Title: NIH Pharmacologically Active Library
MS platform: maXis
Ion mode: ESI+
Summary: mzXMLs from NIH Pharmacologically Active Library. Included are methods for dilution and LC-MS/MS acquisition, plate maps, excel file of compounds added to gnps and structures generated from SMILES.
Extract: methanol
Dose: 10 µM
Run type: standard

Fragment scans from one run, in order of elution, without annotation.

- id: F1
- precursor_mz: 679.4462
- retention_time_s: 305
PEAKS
244.112;698
385.993;682
437.189;635
437.283;730
438.215;698
451.476;999
457.510;682
537.382;714
558.444;635
618.098;761
642.144;666
652.296;904
663.738;841
677.888;730

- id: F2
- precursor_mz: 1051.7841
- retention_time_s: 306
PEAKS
129.053;477
248.112;209
468.314;199
479.497;244
495.453;273
537.384;999
538.397;586
539.123;209
654.759;253
721.994;239
739.464;224
741.983;273
798.241;224
1015.859;194

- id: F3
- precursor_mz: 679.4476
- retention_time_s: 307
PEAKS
226.939;787
255.137;768
368.212;730
368.246;787
406.849;826
447.169;845
482.986;864
510.820;999
530.383;903
532.962;749
548.956;807
624.757;768
662.068;960
670.968;864

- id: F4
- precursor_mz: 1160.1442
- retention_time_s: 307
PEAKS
142.141;156
239.161;999
240.163;278
245.062;125
251.137;180
295.996;210
299.152;125
423.197;159
758.184;135
843.690;139
909.604;132
943.990;237
1019.111;135
1052.484;186

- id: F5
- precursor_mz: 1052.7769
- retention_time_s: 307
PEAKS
136.078;210
225.183;249
415.660;229
461.457;196
537.394;999
537.503;186
538.391;397
539.394;325
540.400;311
706.183;210
716.263;201
771.665;249
794.686;201
795.011;215

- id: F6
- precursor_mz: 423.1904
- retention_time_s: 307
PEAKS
109.072;500
129.945;541
173.936;531
199.098;395
204.077;375
204.100;364
205.253;385
223.903;427
225.141;562
273.784;437
295.199;437
333.912;510
421.303;510
423.195;999

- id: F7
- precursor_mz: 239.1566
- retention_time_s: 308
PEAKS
131.981;314
156.080;293
169.091;392
170.096;314
170.969;357
171.103;999
175.119;342
177.095;414
185.125;300
188.113;328
192.957;450
197.120;307
204.931;271
208.092;428

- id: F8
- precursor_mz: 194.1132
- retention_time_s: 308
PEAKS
56.034;289
65.913;196
105.015;260
106.066;260
117.925;202
121.082;202
128.982;294
134.061;999
136.022;173
136.992;173
150.055;231
151.061;525
151.811;75
166.089;266

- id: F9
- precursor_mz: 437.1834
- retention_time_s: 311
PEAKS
123.117;423
125.086;414
158.099;387
188.069;414
202.098;387
215.105;468
235.037;396
242.166;423
250.078;396
285.684;432
303.120;999
325.036;450
332.405;504
338.229;405

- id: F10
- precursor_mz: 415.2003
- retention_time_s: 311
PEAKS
91.053;192
107.085;228
117.066;205
119.083;999
119.104;283
120.090;415
145.106;201
147.052;201
155.075;251
270.147;196
279.861;210
313.196;224
333.152;201
356.268;214

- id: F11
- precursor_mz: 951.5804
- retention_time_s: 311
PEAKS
112.981;69
350.148;88
402.173;73
437.066;75
437.191;999
438.196;314
439.191;107
440.194;89
524.978;69
537.391;89
539.371;69
593.997;75
648.717;84
713.872;70

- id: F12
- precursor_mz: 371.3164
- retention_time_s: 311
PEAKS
101.057;284
130.069;260
136.013;260
142.949;254
148.092;254
149.982;307
188.045;254
213.028;266
238.826;230
268.262;999
272.909;272
328.050;254
332.201;301
336.689;278

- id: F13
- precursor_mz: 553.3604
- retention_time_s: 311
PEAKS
113.963;315
115.964;370
119.953;378
166.940;354
197.084;346
200.071;330
253.204;393
287.150;354
333.203;322
379.917;338
437.186;999
438.198;574
439.199;354
537.281;330

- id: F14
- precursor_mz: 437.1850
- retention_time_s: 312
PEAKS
120.090;267
133.065;267
190.103;285
214.034;325
233.103;285
233.196;273
286.193;302
296.167;285
303.118;999
309.964;273
320.202;279
404.819;302
414.783;325
430.921;267

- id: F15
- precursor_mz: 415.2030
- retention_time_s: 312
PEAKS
89.014;69
93.878;91
99.047;69
107.086;317
108.087;73
117.069;80
119.085;999
120.087;231
133.060;167
135.080;216
197.081;66
222.114;79
325.140;67
385.767;73

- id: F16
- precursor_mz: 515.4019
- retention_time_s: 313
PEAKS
79.888;471
100.991;545
119.110;446
124.991;371
143.016;999
196.018;438
198.083;363
251.109;396
294.771;413
326.901;487
326.948;363
345.071;347
352.887;371
359.993;429

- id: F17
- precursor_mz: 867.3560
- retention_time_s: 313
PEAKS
329.002;38
391.062;34
413.038;37
418.892;39
425.948;46
437.186;89
453.165;999
454.170;364
455.061;42
455.170;186
456.170;95
616.061;40
651.473;34
714.085;35

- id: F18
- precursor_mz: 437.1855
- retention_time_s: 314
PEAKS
98.061;31
110.976;35
111.945;32
114.088;33
120.086;87
122.008;34
130.024;36
141.028;32
174.075;34
178.052;41
189.056;33
303.121;68
304.129;49
437.192;999

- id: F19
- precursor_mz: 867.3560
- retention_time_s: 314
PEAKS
107.969;33
204.775;34
231.877;35
279.315;34
405.064;47
437.182;60
445.949;43
451.214;34
453.166;999
453.821;34
454.170;361
455.165;108
456.176;40
582.085;35

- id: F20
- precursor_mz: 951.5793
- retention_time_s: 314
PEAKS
182.994;27
226.912;24
232.135;26
333.967;27
338.028;24
365.029;28
405.733;27
416.342;26
437.192;999
437.309;25
438.195;423
438.274;27
439.204;123
537.408;72

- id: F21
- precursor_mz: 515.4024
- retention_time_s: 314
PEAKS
115.029;632
124.991;449
133.033;479
141.125;510
143.015;999
202.115;581
227.044;418
251.043;469
261.027;428
290.061;418
290.095;469
305.119;479
383.846;530
437.194;571

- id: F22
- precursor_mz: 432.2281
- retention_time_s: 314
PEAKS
78.952;416
107.086;742
111.039;389
117.056;389
119.085;999
121.126;495
135.079;716
135.100;557
156.049;477
159.001;557
166.047;486
285.086;398
288.071;504
365.147;424

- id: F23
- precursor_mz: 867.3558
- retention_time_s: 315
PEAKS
333.083;51
367.814;53
369.194;50
382.050;58
437.183;60
453.114;71
453.165;999
454.166;306
455.167;189
455.350;57
524.846;57
538.375;54
629.047;67
727.696;51

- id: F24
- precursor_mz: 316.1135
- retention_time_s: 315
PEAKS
106.085;437
147.074;534
155.011;601
156.011;437
161.016;495
176.976;398
202.092;446
216.989;999
224.899;524
230.954;495
234.991;466
260.067;427
262.066;398
263.874;388

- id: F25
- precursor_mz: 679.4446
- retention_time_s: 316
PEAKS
210.909;448
277.886;379
300.934;422
359.374;362
408.967;362
421.311;448
437.189;999
438.195;534
452.835;388
453.178;603
499.493;413
518.822;370
574.828;362
677.433;715

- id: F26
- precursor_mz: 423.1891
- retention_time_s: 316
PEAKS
73.097;651
113.006;999
135.001;606
177.042;772
187.889;591
202.109;863
209.144;727
226.921;742
255.150;833
266.132;560
312.373;863
336.898;591
368.181;666
378.197;621

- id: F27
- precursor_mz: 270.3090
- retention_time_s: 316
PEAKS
144.084;236
157.172;211
158.190;788
158.999;216
159.192;417
164.885;206
184.111;221
196.113;236
200.111;251
200.934;271
232.083;211
258.160;211
268.172;236
270.313;999

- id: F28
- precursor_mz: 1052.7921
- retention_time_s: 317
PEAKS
278.204;117
312.792;100
352.813;85
365.448;113
534.738;87
537.394;999
538.394;513
539.385;169
539.399;104
541.388;102
544.052;87
692.744;87
711.774;93
803.503;96

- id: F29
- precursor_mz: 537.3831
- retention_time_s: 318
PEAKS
134.100;929
136.076;999
184.116;877
220.929;964
238.978;894
241.136;754
281.866;982
296.010;947
308.904;982
323.223;754
329.151;929
343.178;789
403.068;789
459.970;771

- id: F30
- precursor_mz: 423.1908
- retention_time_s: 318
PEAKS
98.971;791
133.060;999
135.037;894
137.060;770
140.000;749
149.055;832
189.051;915
189.122;978
205.014;770
266.165;915
286.169;811
295.197;749
306.198;853
353.183;978
